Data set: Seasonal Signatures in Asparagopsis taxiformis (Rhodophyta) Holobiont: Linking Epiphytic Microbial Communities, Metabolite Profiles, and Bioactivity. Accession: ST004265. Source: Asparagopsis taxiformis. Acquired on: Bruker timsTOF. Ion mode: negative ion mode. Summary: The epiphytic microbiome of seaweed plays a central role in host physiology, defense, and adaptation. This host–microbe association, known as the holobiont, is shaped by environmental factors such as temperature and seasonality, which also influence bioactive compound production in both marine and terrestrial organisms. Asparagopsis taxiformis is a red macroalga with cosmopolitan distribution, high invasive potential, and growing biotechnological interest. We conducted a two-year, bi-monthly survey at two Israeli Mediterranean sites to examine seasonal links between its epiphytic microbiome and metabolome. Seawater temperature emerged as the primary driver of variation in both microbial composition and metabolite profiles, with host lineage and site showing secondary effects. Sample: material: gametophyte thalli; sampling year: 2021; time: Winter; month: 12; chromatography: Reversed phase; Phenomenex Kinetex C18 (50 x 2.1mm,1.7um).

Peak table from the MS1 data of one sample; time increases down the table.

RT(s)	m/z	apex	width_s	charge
668	172.843	2.0e3	64	-
668	688.267	1.7e3	23	-
668	688.947	1.3e3	17	-
668	101.924	1.2e3	13	-
670	131.945	2.2e3	39	-
670	807.539	2.2e3	11	1
670	861.573	1.5e3	8	-
671	735.527	2.6e3	71	-
671	145.033	1.9e3	59	-
671	631.468	1.4e3	8	-
671	559.437	1.4e3	8	-
673	800.561	2.1e3	26	-
673	292.892	1.7e3	14	-
673	132.924	1.3e3	15	-
673	197.902	1.3e3	14	-
673	688.230	1.2e3	16	-
674	486.273	1.9e3	79	-
674	218.831	1.6e3	25	-
674	688.464	1.3e3	9	-
676	708.249	2.0e3	9	-
676	681.323	1.9e3	6	-
677	332.295	2.5e3	10	-
677	305.003	2.3e3	8	-
677	666.303	1.7e3	14	-
681	298.239	1.9e3	7	-
683	505.354	1.8e3	9	-
684	674.289	1.7e3	8	-
685	451.380	2.2e3	13	-
686	593.442	2.3e3	10	-
687	591.464	2.0e3	18	-
687	605.478	1.5e3	12	-
688	973.567	2.9e3	8	1
688	983.595	2.2e3	6	1
689	376.857	2.4e3	10	-
691	239.912	2.4e3	27	-
693	234.921	2.2e3	38	-
693	199.898	1.8e3	18	-
694	378.853	2.5e3	13	-
694	380.847	2.0e3	11	-
694	367.358	1.6e3	12	-
694	668.318	1.4e3	8	-
695	682.334	1.9e3	12	-
698	411.257	2.5e3	20	-
698	174.954	2.3e3	18	-
698	156.944	2.1e3	22	-
698	176.885	1.7e3	17	-
698	442.809	1.4e3	7	-
700	124.966	2.2e3	8	-
700	217.854	2.2e3	39	-
700	305.032	2.2e3	8	-
700	413.253	1.4e3	10	-
700	303.036	1.3e3	14	-
701	123.969	2.9e3	11	-
701	160.935	2.8e3	15	-
701	279.871	2.8e3	18	-
701	202.891	2.5e3	15	-
701	180.927	2.3e3	31	-
701	262.887	1.9e3	6	-
701	321.880	1.6e3	9	-
701	502.775	1.6e3	6	-
701	324.872	1.3e3	6	-
702	280.867	2.6e3	14	-
702	466.806	2.1e3	8	-
702	420.807	1.9e3	14	-
702	358.844	1.7e3	19	-
702	440.813	1.6e3	13	-
704	500.779	2.1e3	11	-
704	138.891	1.4e3	10	-
705	438.817	2.6e3	16	-
705	340.833	1.9e3	8	-
706	179.945	1.6e3	10	-
707	294.831	1.9e3	7	-
707	199.897	1.8e3	12	-
709	356.848	2.7e3	33	-
711	134.973	1.6e3	14	-
712	196.869	2.7e3	16	-
712	342.827	1.2e3	11	-
713	119.947	1.7e3	8	-
714	302.834	1.6e3	12	-
715	116.972	1.8e3	22	-
716	118.952	2.5e3	18	-
716	410.823	1.6e3	6	-
716	408.799	1.3e3	16	-
716	344.849	1.2e3	5	-
718	288.888	1.2e3	16	-
719	458.827	2.2e3	43	-
719	473.178	2.0e3	4	-
719	475.179	1.7e3	8	-
719	248.895	1.6e3	10	-
720	236.870	2.6e3	14	-
722	242.873	2.4e3	15	-
722	161.894	1.9e3	12	-
723	156.895	2.1e3	20	-
724	239.871	2.5e3	16	-
724	340.797	1.5e3	11	-
725	160.893	2.3e3	18	-
725	159.894	2.1e3	24	-
725	394.852	1.5e3	13	-
725	339.003	1.4e3	19	-
725	300.810	1.1e3	15	-
726	166.957	1.5e3	13	-
726	498.819	1.4e3	16	-
727	164.896	1.7e3	10	-
728	273.884	1.7e3	74	-
728	428.861	1.3e3	14	-
730	244.906	2.1e3	63	-
730	540.820	1.6e3	27	-
731	423.818	1.8e3	22	-
731	668.733	1.3e3	12	-
732	375.855	2.7e3	21	-
732	456.835	2.5e3	35	-
732	482.871	1.5e3	18	-
733	824.726	2.6e3	20	-
733	416.899	2.1e3	30	-
733	395.851	1.6e3	18	-
733	428.837	1.6e3	23	-
734	718.762	1.9e3	20	-
734	403.823	1.7e3	17	-
734	368.885	1.5e3	9	-
734	602.761	1.3e3	10	-
735	166.957	1.8e3	28	-
735	417.862	1.5e3	16	-
735	579.813	1.4e3	7	-
736	562.768	2.1e3	26	-
736	522.807	1.7e3	27	-
736	394.853	1.5e3	7	-
737	384.877	1.7e3	17	-
737	474.848	1.4e3	15	-
738	376.907	2.7e3	44	-
738	496.797	2.6e3	33	-
738	204.971	1.6e3	43	-
738	245.875	1.4e3	17	-
739	310.936	2.1e3	58	-
739	562.799	1.4e3	26	-
740	310.878	2.6e3	51	-
740	434.855	2.1e3	54	-
741	246.943	2.2e3	40	-
741	270.943	1.9e3	54	-
741	564.791	1.2e3	12	-
742	220.915	1.6e3	31	-
742	184.968	1.4e3	29	-
743	368.849	1.7e3	37	-
743	476.837	1.3e3	20	-
745	436.844	1.9e3	43	-
746	134.973	1.2e3	7	-
749	204.913	2.5e3	70	-
751	330.880	1.5e3	25	-
756	370.873	2.3e3	57	-
760	224.916	2.1e3	73	-
760	154.948	1.4e3	8	-
762	304.901	1.7e3	11	-
764	264.909	2.6e3	81	-
768	118.952	1.3e3	14	-
773	204.971	1.3e3	9	-
776	158.943	1.3e3	24	-
786	255.233	1.5e3	34	-
787	158.943	1.4e3	6	-
788	154.948	1.4e3	12	-
800	217.003	2.4e3	50	-
806	222.915	2.7e3	59	-
810	328.880	2.8e3	50	-
811	394.851	2.3e3	55	-
811	204.971	1.7e3	39	-
811	420.188	1.6e3	4	-
811	310.935	1.5e3	16	-
813	288.888	1.5e3	40	-
814	255.233	1.3e3	15	-
816	434.845	2.0e3	25	-
817	456.835	1.5e3	9	-
818	350.870	2.3e3	45	-
818	506.832	2.2e3	36	-
818	416.842	1.9e3	40	-
819	244.906	2.1e3	50	-
819	376.907	1.6e3	30	-
820	310.878	2.1e3	47	-
820	416.900	1.3e3	7	-
823	407.017	2.5e3	10	-
823	512.981	1.7e3	6	-
823	341.045	1.7e3	6	-
824	321.082	1.8e3	6	-
824	378.996	1.3e3	5	-
825	343.062	1.5e3	6	-
827	246.943	1.3e3	10	-
830	390.832	2.9e3	36	-
830	456.804	2.1e3	34	-
830	261.026	1.5e3	8	-
831	161.101	1.8e3	9	-
831	166.957	1.5e3	21	-
831	434.847	1.3e3	7	-
832	237.099	1.7e3	6	-
832	300.842	1.1e3	5	-
833	260.849	1.5e3	24	-
835	544.967	2.3e3	4	-
835	286.891	2.1e3	38	-
838	220.914	1.5e3	46	-
839	171.139	1.8e3	6	-
841	300.811	1.9e3	30	-
843	352.863	2.1e3	47	-
845	305.216	2.4e3	5	-
845	302.835	1.3e3	8	-
850	274.182	2.2e3	5	-
851	359.262	1.7e3	13	-
852	196.869	2.1e3	62	-
852	430.216	1.3e3	19	-
855	507.191	1.1e3	20	-
856	135.895	2.3e3	52	-
857	443.141	2.3e3	37	-
857	469.286	1.3e3	5	-
861	158.939	1.2e3	16	-
862	345.283	1.2e3	12	-
863	307.196	2.4e3	36	-
863	343.267	2.1e3	32	-
863	421.149	1.5e3	17	-
863	383.175	1.5e3	20	-
864	327.180	1.5e3	28	-
865	225.186	2.4e3	5	-
865	465.224	2.2e3	35	-
865	617.482	1.7e3	23	-
865	489.269	1.5e3	19	-
866	453.270	2.8e3	25	-
866	130.944	1.9e3	35	-
867	512.361	1.8e3	21	-
867	617.482	1.7e3	23	-
868	468.289	2.7e3	33	-
868	534.354	1.7e3	20	-
868	469.237	1.5e3	31	-
868	521.219	1.2e3	9	-
869	312.291	2.7e3	31	-
869	213.186	2.3e3	7	-
869	680.619	1.8e3	46	-
869	365.218	1.2e3	21	-
870	676.270	2.8e3	32	-
870	449.294	2.0e3	29	-
870	475.386	1.7e3	28	-
870	176.885	1.7e3	21	-
870	115.921	1.5e3	17	-
871	516.288	1.5e3	16	-
871	687.311	1.3e3	15	-
871	391.310	1.3e3	11	-
872	535.407	1.3e3	17	-
872	447.237	1.2e3	11	-
873	716.596	2.5e3	34	-
873	198.896	2.4e3	38	-
873	688.581	2.3e3	24	-
873	587.339	1.7e3	20	-
874	487.205	1.1e3	11	-
875	240.079	1.7e3	39	-
876	717.599	1.3e3	11	-
877	238.912	1.7e3	17	-
877	680.318	1.3e3	17	-
879	299.044	1.4e3	28	-
879	717.473	1.4e3	15	-
880	156.955	1.9e3	43	-
881	200.892	1.6e3	14	-
883	158.939	1.4e3	11	-
890	119.947	1.4e3	14	-
894	472.179	1.6e3	5	-
894	474.180	1.2e3	4	-
